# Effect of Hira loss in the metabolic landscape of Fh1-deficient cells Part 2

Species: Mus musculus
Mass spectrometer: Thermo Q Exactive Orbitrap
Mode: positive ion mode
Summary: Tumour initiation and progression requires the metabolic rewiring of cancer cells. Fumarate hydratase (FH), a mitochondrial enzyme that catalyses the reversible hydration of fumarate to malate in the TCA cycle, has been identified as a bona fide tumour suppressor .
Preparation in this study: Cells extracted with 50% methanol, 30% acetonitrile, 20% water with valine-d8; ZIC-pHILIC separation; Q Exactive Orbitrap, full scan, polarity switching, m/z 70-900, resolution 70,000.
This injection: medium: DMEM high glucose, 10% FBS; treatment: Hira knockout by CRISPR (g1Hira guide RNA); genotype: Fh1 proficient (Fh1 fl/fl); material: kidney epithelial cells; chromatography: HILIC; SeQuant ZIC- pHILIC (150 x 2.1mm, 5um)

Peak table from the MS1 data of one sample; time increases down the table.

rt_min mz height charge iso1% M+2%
1.67 193.095 1.8e5 - - -
1.67 183.078 1.5e5 - - -
1.67 171.107 1.1e5 - - -
1.67 129.066 9.5e4 - - -
1.70 86.060 6.8e5 - - -
1.70 213.094 4.9e5 - - -
1.70 130.086 4.5e5 - - -
1.70 282.279 4.0e5 - - -
1.70 196.080 3.6e5 - - -
1.70 120.066 2.2e5 - - -
1.70 200.172 1.7e5 - - -
1.70 246.243 1.6e5 - - -
1.70 115.095 1.5e5 - - -
1.70 274.274 1.5e5 - - -
1.72 355.063 9.1e5 1 19 -
1.72 220.114 2.9e5 - - -
1.72 129.139 2.3e5 - - -
1.72 212.012 1.9e5 - - -
1.72 147.168 1.7e5 - - -
1.72 109.076 1.3e5 - - -
1.74 509.184 7.0e5 1 24 -
1.74 382.200 3.9e5 1 24 -
1.74 344.034 2.6e5 - - -
1.74 453.188 2.2e5 - - -
1.74 196.064 1.9e5 - - -
1.74 101.071 1.4e5 - - -
1.76 130.050 8.8e5 - - -
1.76 98.984 6.1e5 - - -
1.76 157.170 3.6e5 - - -
1.76 161.092 1.6e5 - - -
1.76 212.112 1.3e5 - - -
1.76 170.092 1.0e5 - - -
1.78 141.113 8.9e5 - - -
1.78 74.096 3.3e5 - - -
1.78 146.081 3.2e5 - - -
1.78 401.195 2.8e5 - - -
1.78 167.093 1.2e5 - - -
1.78 215.102 9.3e4 - - -
1.80 212.084 7.5e5 - - -
1.80 212.104 4.7e5 - - -
1.80 203.103 4.6e5 - - -
1.80 305.251 3.1e5 - - -
1.80 212.008 1.9e5 - - -
1.80 254.159 1.3e5 - - -
1.80 164.067 1.2e5 - - -
1.80 188.092 1.1e5 - - -
1.80 202.180 9.6e4 - - -
1.82 212.106 5.8e5 - - -
1.82 139.050 1.8e5 - - -
1.82 176.092 1.5e5 - - -
1.82 150.112 1.4e5 - - -
1.82 212.033 1.2e5 - - -
1.82 186.076 1.2e5 - - -
1.82 212.072 1.2e5 - - -
1.82 163.053 1.1e5 - - -
1.84 423.183 9.0e5 1 16 11
1.84 250.051 6.5e5 - - -
1.84 405.172 1.2e5 - - -
1.84 177.054 1.1e5 - - -
1.86 98.984 6.5e5 - - -
1.86 144.982 4.8e5 - - -
1.86 253.154 4.7e5 - - -
1.86 656.252 2.9e5 1 33 -
1.86 203.223 2.4e5 - - -
1.86 132.065 2.0e5 - - -
1.86 88.112 1.9e5 - - -
1.86 128.071 1.7e5 - - -
1.86 112.087 1.6e5 - - -
1.86 511.377 1.4e5 - - -
1.86 461.139 1.2e5 - - -
1.88 315.158 9.9e5 1 13 -
1.88 216.066 2.8e5 - - -
1.88 261.144 2.3e5 - - -
1.88 146.980 2.0e5 - - -
1.88 171.076 1.9e5 - - -
1.88 215.023 1.2e5 - - -
1.90 445.165 9.7e5 1 18 -
1.90 123.040 1.3e5 - - -
1.95 173.128 1.5e5 - - -
1.95 275.103 1.5e5 - - -
1.95 212.177 1.4e5 - - -
1.97 134.027 1.2e5 - - -
1.99 141.066 1.9e5 - - -
1.99 328.997 9.9e4 - - -
2.01 326.378 2.8e5 - - -
2.01 190.089 2.4e5 - - -
2.03 114.055 2.0e5 - - -
2.03 128.953 1.7e5 - - -
2.03 275.258 1.1e5 - - -
2.05 219.097 1.0e5 - - -
2.07 130.159 1.1e5 - - -
2.09 186.132 1.8e5 - - -
2.11 486.281 9.6e4 - - -
2.16 208.133 1.3e5 - - -
2.22 405.201 1.0e5 - - -
2.34 276.196 4.7e5 1 23 -
2.34 347.170 3.3e5 - - -
2.37 287.149 9.7e4 - - -
2.45 259.154 1.0e5 - - -
2.47 329.160 1.3e5 - - -
2.49 404.236 2.8e5 - - -
2.49 438.379 1.6e5 - - -
2.49 424.363 1.0e5 - - -
2.49 468.389 9.6e4 - - -
2.51 288.253 4.5e5 - - -
2.51 361.222 1.3e5 - - -
2.51 565.362 1.2e5 - - -
2.53 125.084 2.6e5 - - -
2.53 198.185 1.6e5 - - -
2.53 251.176 1.3e5 - - -
2.53 350.326 1.1e5 - - -
2.56 365.207 3.5e5 - - -
2.56 300.202 3.0e5 - - -
2.56 332.185 3.0e5 1 23 -
2.56 354.285 2.7e5 - - -
2.56 305.159 1.9e5 - - -
2.58 313.176 8.7e5 - - -
2.58 476.306 7.6e5 1 23 -
2.58 383.217 6.6e5 1 21 -
2.58 520.333 6.0e5 1 25 -
2.58 404.187 4.3e5 - - -
2.58 564.359 4.3e5 - - -
2.58 608.385 2.5e5 - - -
2.58 124.092 2.0e5 - - -
2.58 482.405 1.7e5 - - -
2.58 229.141 1.6e5 - - -
2.58 652.411 1.2e5 - - -
2.58 762.530 1.2e5 - - -
2.58 537.166 1.2e5 - - -
2.58 751.546 1.0e5 - - -
2.60 344.228 5.7e5 1 12 -
2.60 288.150 2.4e5 1 24 -
2.60 504.309 1.9e5 - - -
2.60 270.181 1.7e5 - - -
2.60 526.431 1.5e5 - - -
2.60 394.352 1.5e5 - - -
2.60 336.180 1.2e5 - - -
2.60 98.071 1.2e5 - - -
2.60 452.395 1.0e5 - - -
2.60 496.421 9.4e4 - - -
2.62 151.096 8.5e5 - - -
2.62 388.254 7.9e5 1 18 -
2.62 524.371 5.8e5 - - -
2.62 193.134 5.6e5 - - -
2.62 136.022 5.2e5 - - -
2.62 502.293 4.1e5 1 34 -
2.62 480.308 4.1e5 - - -
2.62 438.298 4.1e5 - - -
2.62 482.324 3.8e5 - - -
2.62 431.198 3.6e5 1 28 -
2.62 151.032 2.8e5 - - -
2.62 239.149 2.7e5 - - -
2.62 168.123 2.2e5 - - -
2.62 388.196 1.5e5 - - -
2.62 254.150 1.4e5 - - -
2.62 147.055 1.3e5 - - -
2.62 242.284 1.2e5 - - -
2.62 272.258 1.1e5 - - -
2.62 371.327 1.1e5 - - -
2.64 432.280 9.4e5 1 23 -
2.64 343.295 7.3e5 - - -
2.64 256.165 7.0e5 - - -
2.64 482.360 5.8e5 - - -
2.64 318.300 5.7e5 - - -
2.64 146.980 5.6e5 - - -
2.64 468.309 4.6e5 - - -
2.64 214.253 4.4e5 - - -
2.64 122.096 3.4e5 - - -
2.64 454.293 3.4e5 - - -
2.64 477.270 3.4e5 - - -
2.64 452.277 3.1e5 - - -
2.64 440.314 3.0e5 - - -
2.64 240.170 3.0e5 - - -
2.64 316.284 2.9e5 - - -
2.64 74.060 2.6e5 - - -
2.64 601.335 2.5e5 - - -
2.64 466.329 2.2e5 - - -
2.64 244.263 1.9e5 - - -
2.64 108.081 1.7e5 - - -
2.64 295.165 1.7e5 - - -
2.64 405.189 1.2e5 - - -
2.64 208.170 1.2e5 - - -
2.64 283.165 1.2e5 - - -
2.64 110.060 1.1e5 - - -
2.66 284.295 1.1e6 1 17 -
2.66 306.181 1.0e6 - - -
2.66 226.180 9.6e5 - - -
2.66 163.062 9.5e5 - - -
2.66 261.121 8.9e5 - - -
2.66 394.189 8.9e5 1 19 -
2.66 190.053 8.1e5 - - -
2.66 190.090 7.5e5 - - -
2.66 101.071 7.4e5 - - -
2.66 145.032 6.9e5 - - -
2.66 219.080 6.6e5 - - -
2.66 164.054 6.6e5 - - -
2.66 127.087 6.4e5 - - -
2.66 167.087 6.4e5 - - -
2.66 260.185 6.2e5 - - -
2.66 253.128 6.2e5 - - -
